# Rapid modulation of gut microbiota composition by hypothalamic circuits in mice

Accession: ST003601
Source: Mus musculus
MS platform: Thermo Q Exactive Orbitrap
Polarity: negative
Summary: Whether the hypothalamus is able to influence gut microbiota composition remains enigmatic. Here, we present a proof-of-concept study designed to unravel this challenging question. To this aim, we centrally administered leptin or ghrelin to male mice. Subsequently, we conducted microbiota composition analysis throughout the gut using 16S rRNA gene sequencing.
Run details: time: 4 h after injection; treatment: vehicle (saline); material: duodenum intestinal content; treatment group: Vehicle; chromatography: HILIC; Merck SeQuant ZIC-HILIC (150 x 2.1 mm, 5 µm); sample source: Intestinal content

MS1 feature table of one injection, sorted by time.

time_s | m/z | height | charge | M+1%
1112 | 134.051 | 3.5e4 | - | -
1112 | 135.046 | 2.6e4 | - | -
1112 | 183.056 | 2.1e4 | - | -
1115 | 260.136 | 1.9e5 | - | -
1115 | 135.052 | 3.9e4 | - | -
1118 | 132.068 | 6.3e4 | - | -
1118 | 90.976 | 3.6e4 | - | -
1118 | 151.041 | 3.1e4 | - | -
1118 | 178.921 | 2.4e4 | - | -
1122 | 90.980 | 3.0e5 | - | -
1122 | 325.239 | 3.7e4 | - | -
1122 | 148.981 | 2.5e4 | - | -
1128 | 68.996 | 2.8e5 | - | -
1128 | 229.006 | 6.8e4 | - | -
1128 | 145.951 | 5.8e4 | - | -
1128 | 82.947 | 4.7e4 | - | -
1128 | 84.991 | 3.1e4 | - | -
1131 | 125.026 | 5.7e4 | - | -
1134 | 232.131 | 2.7e5 | - | -
1134 | 174.957 | 2.0e5 | - | -
1134 | 118.905 | 5.4e4 | - | -
1134 | 199.888 | 4.4e4 | - | -
1134 | 141.032 | 3.3e4 | - | -
1134 | 162.057 | 3.0e4 | - | -
1138 | 68.996 | 3.0e5 | - | -
1138 | 292.986 | 3.0e4 | - | -
1141 | 130.089 | 4.0e5 | - | -
1141 | 88.041 | 1.5e5 | - | -
1141 | 179.057 | 6.8e4 | - | -
1141 | 226.066 | 6.5e4 | - | -
1141 | 160.045 | 5.1e4 | - | -
1141 | 172.099 | 3.8e4 | - | -
1141 | 264.934 | 3.5e4 | - | -
1141 | 316.948 | 2.5e4 | - | -
1144 | 174.003 | 2.8e5 | - | -
1147 | 154.059 | 4.8e4 | - | -
1147 | 91.097 | 4.1e4 | - | -
1147 | 235.926 | 4.0e4 | - | -
1150 | 122.026 | 1.1e5 | - | -
1150 | 92.011 | 1.0e5 | - | -
1150 | 104.955 | 6.3e4 | - | -
1150 | 156.068 | 5.7e4 | - | -
1150 | 401.291 | 4.9e4 | - | -
1150 | 170.945 | 4.7e4 | - | -
1150 | 162.983 | 3.1e4 | - | -
1154 | 197.853 | 1.3e5 | - | -
1154 | 182.997 | 9.9e4 | - | -
1154 | 82.947 | 5.1e4 | - | -
1154 | 146.925 | 4.4e4 | - | -
1154 | 295.228 | 4.3e4 | - | -
1154 | 221.903 | 3.0e4 | - | -
1154 | 218.104 | 2.5e4 | - | -
1154 | 172.942 | 2.4e4 | - | -
1157 | 170.834 | 2.6e5 | - | -
1157 | 168.837 | 1.9e5 | - | -
1157 | 195.856 | 1.1e5 | - | -
1157 | 174.830 | 7.0e4 | - | -
1157 | 199.850 | 6.2e4 | - | -
1157 | 146.973 | 5.4e4 | - | -
1157 | 188.934 | 5.3e4 | - | -
1157 | 69.009 | 4.9e4 | - | -
1157 | 90.911 | 4.5e4 | - | -
1157 | 185.058 | 3.8e4 | - | -
1157 | 90.973 | 3.5e4 | - | -
1160 | 90.981 | 4.5e5 | - | -
1160 | 172.831 | 1.4e5 | - | -
1160 | 195.812 | 9.9e4 | - | -
1160 | 126.021 | 5.0e4 | - | -
1160 | 187.935 | 3.3e4 | - | -
1163 | 92.011 | 1.0e5 | - | -
1163 | 265.951 | 4.7e4 | - | -
1163 | 238.932 | 3.7e4 | - | -
1163 | 176.040 | 3.6e4 | - | -
1166 | 68.996 | 3.3e5 | - | -
1166 | 216.885 | 2.3e4 | - | -
1170 | 92.035 | 7.4e4 | - | -
1170 | 157.885 | 4.4e4 | - | -
1170 | 173.058 | 3.9e4 | - | -
1173 | 163.874 | 6.1e4 | - | -
1176 | 91.028 | 4.2e5 | - | -
1176 | 255.822 | 1.2e5 | - | -
1176 | 197.809 | 1.0e5 | - | -
1176 | 124.985 | 7.6e4 | - | -
1176 | 245.895 | 7.1e4 | - | -
1176 | 92.929 | 6.0e4 | - | -
1176 | 316.921 | 4.1e4 | - | -
1176 | 115.016 | 4.0e4 | - | -
1179 | 252.055 | 3.8e4 | - | -
1179 | 182.898 | 3.7e4 | - | -
1183 | 90.983 | 2.2e5 | - | -
1183 | 181.038 | 8.4e4 | - | -
1183 | 199.806 | 6.8e4 | - | -
1183 | 113.026 | 5.3e4 | - | -
1183 | 213.125 | 4.4e4 | - | -
1183 | 61.990 | 4.3e4 | - | -
1183 | 146.925 | 4.2e4 | - | -
1183 | 191.863 | 3.5e4 | - | -
1183 | 163.041 | 3.2e4 | - | -
1183 | 222.027 | 3.0e4 | - | -
1183 | 241.990 | 2.4e4 | - | -
